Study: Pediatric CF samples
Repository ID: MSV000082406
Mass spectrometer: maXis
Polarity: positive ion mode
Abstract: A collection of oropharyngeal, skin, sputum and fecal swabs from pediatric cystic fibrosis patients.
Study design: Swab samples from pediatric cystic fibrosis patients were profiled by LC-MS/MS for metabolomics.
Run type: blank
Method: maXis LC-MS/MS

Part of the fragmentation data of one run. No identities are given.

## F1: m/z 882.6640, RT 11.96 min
strong (>30%): 882.6564
medium (5-30%): 880.6799 879.6551 879.5820 748.6396 641.4771 567.4566 523.4216 511.3694 479.9973 417.2041 404.2941 385.2295 361.3026 314.8828 309.2739 293.1837 240.1305 226.9520 225.1656 221.1537 215.1406 207.1186 206.1350 182.1241 179.1190 135.0816 133.1004

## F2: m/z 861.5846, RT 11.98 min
strong (>30%): 793.6004 792.5966
medium (5-30%): 859.6033 858.6326 815.5945 795.6088 794.6413 794.5881 662.5986 563.3880 468.3043 365.1399 333.2056 275.2300 259.0886 193.1228 168.0368 136.1255 135.1178 93.0706
weak (<5%): 861.5742 681.6234 436.3320 325.1368 278.3451 261.2599 211.1329 165.1016

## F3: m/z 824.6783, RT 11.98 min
strong (>30%): 824.6768 283.2593 255.2334
medium (5-30%): 822.7106 822.6313 822.5969 821.6766 821.6367 685.4697 572.4193 543.4253 487.3021 456.3247 413.3287 397.2645 396.3122 325.2713 299.2935 299.2526 297.2750 277.2097 256.2334 233.1293 207.0995 202.1394 181.1170 178.1155 105.0747

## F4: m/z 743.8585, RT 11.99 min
strong (>30%): 741.5733 738.5149 737.5087 679.4586 622.4279 621.4111 563.3698 554.3732 525.8531 505.3319 467.3042 447.2896 409.7695 409.2652 389.2526 325.2151 309.2796 305.8691 302.2059 273.1902 233.1759 215.1447 186.1232 175.1294 157.1226 117.0905 115.0742
medium (5-30%): 740.5959

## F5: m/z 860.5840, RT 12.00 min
strong (>30%): 793.5987 792.5919
medium (5-30%): 857.6599 856.6321 794.5959 791.5757 663.6020 662.6104 657.4974 385.2245 271.1338 165.0890
weak (<5%): 858.5681 858.5035 857.5827 814.5939 745.4930 704.6185 680.6030 523.4072 493.3761 343.2339 239.0934 215.1655 157.1043 133.0819 119.0862 93.1015

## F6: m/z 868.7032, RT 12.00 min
strong (>30%): 868.7040 866.6722 255.2292
medium (5-30%): 867.0048 866.7665 866.5922 866.5217 865.6855 865.6123 864.6733 864.6273 708.6499 627.3489 613.4853 581.4262 501.3915 298.2796 297.2729 283.2568 269.2614 256.2339 255.1551 245.2324 232.9133 167.1111 137.0954 134.0910 111.0786

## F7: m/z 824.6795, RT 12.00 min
strong (>30%): 255.2307
medium (5-30%): 822.6935 821.6168 820.5994 760.5616 757.5441 566.4175 565.4083 511.3390 463.3269 377.2498 335.1817 329.2434 313.2737 308.2784 301.2493 297.2816 283.2655 257.2341 256.2333 245.1405 195.1358 193.1957 192.0783 177.1100 138.0969 135.1253 121.0965

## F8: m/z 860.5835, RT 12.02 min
strong (>30%): 793.5981 792.5966
medium (5-30%): 858.6541 858.6086 857.6432 814.6098 794.8287 794.5992 789.6077 758.0339 741.5521 698.6647 680.6086 663.6066 662.6136 446.3355 434.6795 380.2739 325.2995 323.3052 311.2932 305.2434 283.2680 259.1658 211.0947 151.1160 143.1087 99.0827

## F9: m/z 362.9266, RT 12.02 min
strong (>30%): 179.0923 165.0803 163.0763 105.0329
medium (5-30%): 325.3576 264.1182 227.9559 227.0419 226.9454 217.0799 164.0783 158.9615 90.9780

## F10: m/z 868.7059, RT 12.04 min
strong (>30%): 868.6945 866.6661 865.6936 255.2288
medium (5-30%): 866.7573 865.6168 857.5391 681.4631 653.5142 649.1128 547.3436 477.4355 457.3217 429.3831 408.3427 363.1896 341.1203 297.2834 297.1391 273.2022 256.2321 255.1570 237.1540 226.9509 216.9194 121.1445 117.0901 97.1067

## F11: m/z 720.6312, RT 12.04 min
strong (>30%): 283.2617
medium (5-30%): 718.5859 718.5123 717.5685 717.5331 652.4455 621.4052 516.8212 437.2995 434.2559 411.3655 379.2597 327.2902 325.2693 311.3001 309.2795 306.3188 284.2670 282.1896 232.1081 229.1063 227.1703 209.1513 184.0703 179.1106 175.1464 155.1125 133.1121

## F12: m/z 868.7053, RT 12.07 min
strong (>30%): 868.7044 866.6741 255.2327
medium (5-30%): 865.6852 865.6191 710.5842 611.4675 510.3414 482.3244 389.3302 387.3078 365.2320 307.2514 296.1647 291.1928 283.2610 278.2542 271.2606 265.1933 245.1407 225.1143 215.1807 193.1167 183.1372 177.1077 133.0884 130.0798 123.1149

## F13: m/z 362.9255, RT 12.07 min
strong (>30%): 361.1829 165.0824 164.0793 163.0758 105.0351
medium (5-30%): 344.0668 295.0831 279.1437 159.9983 125.0209 103.9545 90.9770

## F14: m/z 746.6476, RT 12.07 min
strong (>30%): 744.8434 447.2916 438.2788 409.2621 380.2401 310.2841 309.2790
medium (5-30%): 744.5638 743.5669 738.4935 737.5067 680.4681 612.9120 583.3914 563.3911 525.8531 525.3478 505.3321 496.8262 496.3297 467.7995 467.3031 438.7844 409.7795 389.2546 233.1748 184.0725 117.0902

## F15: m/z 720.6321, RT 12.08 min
strong (>30%): 283.2629
medium (5-30%): 717.5270 649.4295 525.3538 439.2704 379.2692 333.1918 332.1389 329.2093 309.2765 307.2694 289.1690 284.2615 273.1767 233.1737 227.1756 149.1012 145.0989 145.0706 137.0976 134.0972 87.9818 87.0427
weak (<5%): 553.8459 484.3815 440.3213 351.7293 187.1480

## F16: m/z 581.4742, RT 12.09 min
strong (>30%): 581.4720
medium (5-30%): 280.2636 262.2495 254.2869 135.1180 126.1036
weak (<5%): 473.3601 443.9573 332.9145 324.2984 324.1870 323.1823 312.9470 283.2841 282.3279 278.2496 267.1562 263.2530 254.9476 234.9980 227.2013 214.1041 187.1433 167.0634 152.9683 151.0926 148.0114 108.0809

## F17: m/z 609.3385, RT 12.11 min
strong (>30%): 609.3402 607.5255
medium (5-30%): 607.4801 606.5226 534.3781 395.3793 353.2702 351.2281 327.2550 326.2180 325.2270 309.2764 301.1721 300.1373 270.2906 269.1329 264.2655 237.1883 200.9461 195.0728 184.1057 167.1077 149.1029 146.1053 140.0792 135.1264 101.0607 99.0438

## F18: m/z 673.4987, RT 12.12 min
strong (>30%): 673.5005 283.2623
medium (5-30%): 671.5161 671.3450 648.7756 635.5234 393.2921 385.2332 359.2453 345.2373 333.1637 309.2755 307.2584 303.1940 284.2626 283.1571 281.1348 278.1840 263.1271 231.2210 193.1590 187.1446 175.1488 107.0023
weak (<5%): 648.1422 273.1801 218.1272 141.0922

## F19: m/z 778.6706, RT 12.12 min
strong (>30%): 778.6671 775.5731 283.2604 255.2317 175.1333
medium (5-30%): 737.5012 621.4227 575.4658 563.3521 507.3874 461.2861 447.2971 433.2939 371.0971 352.2251 349.2560 327.1939 297.0854 291.2198 256.2332 244.1763 239.1514 233.1735 187.1132 183.2118 177.1105 133.0844 117.0924

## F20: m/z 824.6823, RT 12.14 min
strong (>30%): 255.2299
medium (5-30%): 824.6736 822.6789 821.6416 759.5894 256.2365 195.1398 177.1079 133.0872
weak (<5%): 823.1522 779.5989 753.4963 565.4115 531.4044 472.3450 453.3381 337.1022 320.2183 315.2872 299.0525 297.2821 292.1557 249.1169 183.1017 141.1636 124.0887 113.0635 84.0898

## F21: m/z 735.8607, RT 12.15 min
strong (>30%): 733.5697 283.2623 255.2308 233.1743 175.1297
medium (5-30%): 732.5742 732.5287 665.5807 456.3013 447.2931 389.2431 297.2806 291.2194 256.2383 251.1875 232.1245 229.1931 226.9537 217.1562 214.1329 204.1572 197.1172 184.0768 169.0980 166.1260 159.1322 157.1252 133.0853

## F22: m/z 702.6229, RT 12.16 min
strong (>30%): 310.2809 309.2777
medium (5-30%): 700.5444 699.5486 377.2444 365.1357 311.2871 226.9487
weak (<5%): 700.6093 648.7684 423.2044 417.2492 401.2477 387.2458 347.1903 338.1170 334.1643 297.1839 265.2599 244.2312 233.0793 183.1113 171.1131 167.0091 147.1141 133.0508 123.0812 93.1088

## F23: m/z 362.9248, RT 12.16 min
strong (>30%): 163.0753 105.0326
medium (5-30%): 361.3067 361.2370 361.1802 361.1389 360.3657 333.1822 303.1972 293.1676 287.1834 278.1425 240.1261 228.9560 158.9646 147.0920 136.0443 106.0302

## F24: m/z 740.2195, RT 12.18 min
strong (>30%): 738.6185 738.5649 738.4985 737.6091 737.5040 680.4671 679.4574 621.4199 612.4131 563.3665 505.3282 496.3296 448.2919 447.2904 389.2450 291.2149 273.1866 255.2297 244.1629 233.1750 215.1424 186.1220 175.1332 157.1229 117.0900 99.0819
medium (5-30%): 251.1809 234.1787

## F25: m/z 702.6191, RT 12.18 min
strong (>30%): 309.2778
medium (5-30%): 700.5432 700.4830 699.5384 387.2508 311.2910 310.2813 226.9533
weak (<5%): 702.6244 632.5294 497.3176 495.3439 417.2552 415.2784 389.2327 378.2672 361.2422 343.2167 293.2169 239.1541 215.1264 209.1527 168.1083 167.1122 149.1347 124.0795 103.0562 89.0571

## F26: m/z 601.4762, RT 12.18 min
strong (>30%): 261.1458
medium (5-30%): 601.4744 461.3608 365.1356 343.2260 314.2293 301.1738 283.2677 262.1439 261.1831 261.1091 221.1581 218.9203 177.1258 160.0476 143.1015 107.0837
weak (<5%): 571.4837 465.0106 339.3375 315.1870 279.1934 251.2037 243.0956 227.9498 219.1367 216.1786 149.1302

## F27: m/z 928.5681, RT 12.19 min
strong (>30%): 793.6005 792.5951
medium (5-30%): 926.7095 926.6458 925.7708 925.7047 924.6938 867.6653 794.5905 599.5250 459.3874 447.2965 421.2898 389.2147 372.1035 371.0986 359.0186 357.3212 356.0726 355.0670 333.2011 311.2901 283.0489 232.1401 195.0980 163.0768 125.0970 109.0991

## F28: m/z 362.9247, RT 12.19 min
strong (>30%): 163.0736 105.0331
medium (5-30%): 361.1763 320.1478 255.1470 164.0795

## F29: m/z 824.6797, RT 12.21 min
strong (>30%): 255.2307
medium (5-30%): 824.6849 822.6827 822.6534 821.6639 803.5515 598.4690 516.4130 353.2609 339.3193 299.2536 297.2774 289.1439 283.2671 271.2728 265.2207 256.2308 233.1098 173.1226 133.0949
weak (<5%): 277.2855 261.2300 216.9197 183.2143 183.1024 163.0736 145.0999 115.0754

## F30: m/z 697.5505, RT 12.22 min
strong (>30%): 697.5582 695.5765
medium (5-30%): 695.5222 694.5685 611.4631 483.8095 414.2985 413.2684 401.2296 369.2345 311.2921 309.2988 293.2451 292.2364 283.2637 277.1805 261.1801 257.1464 249.1490 211.1374 194.1319 183.1214 177.1724 151.1111 149.1346 141.1020 121.0623 110.0781

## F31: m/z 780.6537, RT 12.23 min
strong (>30%): 255.2306
medium (5-30%): 780.6522 563.3633 554.3721 297.2773 283.2623 256.2341 177.1130
weak (<5%): 778.5781 778.0392 643.4686 634.4720 521.3381 499.3313 412.8411 380.7604 315.2945 299.2500 271.2580 247.1241 217.1600 179.1823 175.1331 167.1075 157.1169 133.0839 117.0922 111.0812

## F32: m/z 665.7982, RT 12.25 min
strong (>30%): 663.5508
medium (5-30%): 621.4166 447.2911 389.2488 291.2134 117.0911
weak (<5%): 622.4156 619.3941 563.3843 561.3568 511.4043 505.3351 503.3180 496.3334 445.2751 429.2882 387.2382 380.2447 371.2417 365.1372 273.1841 244.1689 233.1709 226.9501 215.1439 186.1236 175.1305 115.0725

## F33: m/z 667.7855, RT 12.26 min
strong (>30%): 667.7867 665.5620 664.5574
medium (5-30%): 665.4805 621.4168 602.4927 563.3698 511.4193 505.3338 467.3022 447.2942 438.7847 438.2894 437.7758 389.2547 387.2297 380.7419 380.2436 379.2335 365.1404 351.2274 313.1997 291.2106 281.1360 233.1766 197.1145 175.1304 115.0746

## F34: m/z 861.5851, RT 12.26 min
strong (>30%): 793.6025 792.5920
medium (5-30%): 861.5800 859.6288 816.5836 794.6046 723.5016 660.5890 629.4692 609.3493 449.3290 445.2536 437.2902 423.3638 405.3383 368.2152 337.0940 313.2478 289.1873 269.1018 263.1153 201.1265 177.1116 170.1038 159.1154 151.1086 123.0790 117.0927

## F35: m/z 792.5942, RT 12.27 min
strong (>30%): 792.5925
medium (5-30%): 790.5986
weak (<5%): 790.5549 789.5462 785.5609 744.8359 722.5613 661.4749 621.4183 565.4859 546.3865 483.2766 431.2722 393.2295 383.2021 311.2859 309.2805 292.1989 281.2394 255.1592 239.1429 232.1660 205.0849 201.1618 193.1447 184.0720 183.1025 175.1106

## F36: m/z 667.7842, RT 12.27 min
strong (>30%): 667.7845 665.5575 664.5532
medium (5-30%): 622.4284 621.4132 602.5067 563.3680 525.8650 505.3288 503.3154 496.3217 448.3011 447.2878 438.2876 409.2630 389.2520 380.2462 365.1375 313.1968 291.2168 281.1407 273.6995 273.1770 247.8264 233.1749 197.1133 175.1306 115.0741

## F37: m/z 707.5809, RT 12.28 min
strong (>30%): 707.5740
medium (5-30%): 705.6194 705.5145 704.6378 704.5804 421.3456 389.1694 366.1393 365.1299 361.2369 311.2892 310.2953 309.2763 283.2623 235.1628 226.9515 223.1326 205.1241 149.1288
weak (<5%): 467.3434 427.2481 393.2544 391.2175 312.2971 261.1636 258.1132 245.1923 167.1093

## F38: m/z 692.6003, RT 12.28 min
strong (>30%): 283.2624 255.2341
medium (5-30%): 690.7766 690.5353 690.4957 689.8027 689.5284 513.3973 505.3301 439.3090 409.2684 404.2420 383.3788 345.2000 297.2842 284.2631 272.2191 267.1506 256.2299 255.1816 233.1455 229.1722 216.9191 207.1361 195.1004 167.1035 158.1267 93.0677

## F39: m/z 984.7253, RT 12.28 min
strong (>30%): 984.7333 981.7321 853.5933 792.6093 674.5067 465.3407 328.7463 309.2251 291.2152 279.7124 273.1883 270.7048 244.1644 233.1744 175.1310 157.1214 117.0964 99.0778
medium (5-30%): 981.6825 969.6731 732.5427 677.4612 447.2977 360.2418 349.2475 299.7281 234.1771 115.0755

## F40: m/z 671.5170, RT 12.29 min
strong (>30%): 671.5189 669.5076 668.4573 668.1273 667.7924 602.5093 387.2499 263.1269
medium (5-30%): 668.7785 668.5656 668.2769 603.4940 517.3954 389.2722 386.2506 385.2379 361.2323 357.2319 329.2083 309.2846 283.2584 281.1396 264.1369 159.1130 141.0922 113.0965 99.0825 89.0630

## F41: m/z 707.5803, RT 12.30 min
strong (>30%): 707.5738 365.1334 311.2944
medium (5-30%): 705.6144 705.4872 704.5488 649.1230 427.3486 427.2822 409.2846 399.2130 395.2708 384.2154 366.1340 361.2374 345.2551 338.1112 312.2953 310.2766 309.2766 283.2644 268.1542 257.1962 221.1107 195.1407 165.1264 151.1161 123.0938

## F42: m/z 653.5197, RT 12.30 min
strong (>30%): 653.5294 651.5586 369.2399 337.1018
medium (5-30%): 611.4142 533.3356 495.3255 409.2628 389.1425 371.2529 370.2411 359.2143 345.2020 343.2225 343.1977 339.1013 338.1070 313.2095 311.1982 256.1199 255.2302 235.1311 233.1766 207.1670 174.1217 159.1128 131.0862 115.0696

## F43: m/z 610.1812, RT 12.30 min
strong (>30%): 355.0681 309.2783 299.0627 239.0977
medium (5-30%): 607.4977 415.0302 400.9831 357.0602 356.0676 328.1981 299.1651 286.0793 286.0091 285.0110 278.2433 240.0963 227.0346 223.0747 221.0865 207.1104 200.9673 173.0931 167.0540 158.9606 151.1078 149.1369 114.0532 89.0575

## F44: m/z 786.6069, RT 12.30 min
strong (>30%): 786.6016 784.6093 783.5491 297.0975 283.2626 184.0707
medium (5-30%): 784.2128 737.5029 720.5951 531.3736 503.3039 491.3770 464.3260 455.2870 396.7591 385.2334 345.2342 294.9321 281.0994 263.2512 256.2406 221.1279 211.0933 204.1501 144.1179 117.0868 116.0724 115.0828

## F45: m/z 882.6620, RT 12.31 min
strong (>30%): 882.6702 879.6771
medium (5-30%): 880.7481 880.6577 819.6325 799.6499 683.5332 615.4543 611.4474 609.3521 600.4210 578.3856 553.3443 515.3727 500.3443 490.2241 455.3188 448.2295 347.2051 315.2249 311.2863 285.1768 257.1469 231.1281 213.1494 195.1327 183.0889 125.0623

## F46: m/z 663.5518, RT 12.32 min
strong (>30%): 663.5522
medium (5-30%): 621.4193 563.3731 505.3334 447.2924 438.2896 389.2533 311.2935 310.2804 291.2127 233.1742 175.1344 117.0906
weak (<5%): 661.5184 622.4188 467.3042 438.7920 387.2289 380.7464 380.2411 309.2772 273.1849 244.1641 197.1143 186.1219 157.1209 137.1047 115.0745

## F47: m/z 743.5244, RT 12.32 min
strong (>30%): 741.5803 438.2857 175.1312
medium (5-30%): 743.5333 740.6029 739.6212 738.5016 737.5052 680.4666 679.4640 621.4191 563.3782 554.3685 525.8585 525.3455 505.3316 496.3255 448.2964 447.2936 409.7694 389.2477 380.2424 291.2146 273.1819 244.1622 233.1777 157.1201 117.0908

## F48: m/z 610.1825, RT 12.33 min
strong (>30%): 355.0716 309.2804 239.0919
medium (5-30%): 608.5089 607.4991 489.0435 420.9965 419.9924 373.0762 356.0628 345.9697 344.9700 337.0965 303.0318 301.1808 300.0601 299.0635 293.1281 291.2253 285.0137 282.0446 270.9740 268.9735 266.9955 241.0976 240.0930 167.0569 119.0823

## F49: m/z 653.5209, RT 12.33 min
strong (>30%): 653.5249 369.2420 337.1036
medium (5-30%): 651.5504 651.5002 591.3606 496.3261 476.2997 423.7563 399.2450 370.2374 345.2418 343.2245 338.1056 313.1391 311.1992 309.2827 309.2533 283.2626 263.1242 256.2338 235.9716 221.1559 219.0654 216.9232 195.1348 147.0794 87.0449

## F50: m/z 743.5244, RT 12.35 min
strong (>30%): 741.5844 737.4942 621.4163 563.3730 233.1736 175.1322 117.0903
medium (5-30%): 740.6089 739.5958 738.5065 680.4691 679.4647 505.3340 503.3274 496.3235 467.8056 456.8147 448.2899 447.2972 438.7871 438.2833 389.2550 380.2415 360.2505 291.2174 273.1818 244.1663 215.1464

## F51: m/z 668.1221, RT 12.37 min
strong (>30%): 668.1203 665.5593 664.5552 621.4180 563.3748 505.3298 447.2909 389.2494
medium (5-30%): 666.5682 622.4219 525.3511 506.3391 496.3312 495.3177 467.3070 448.2955 438.2862 409.7724 409.2651 380.2437 313.1972 291.2164 244.1636 233.1738 215.1435 186.1215 175.1322 117.0903
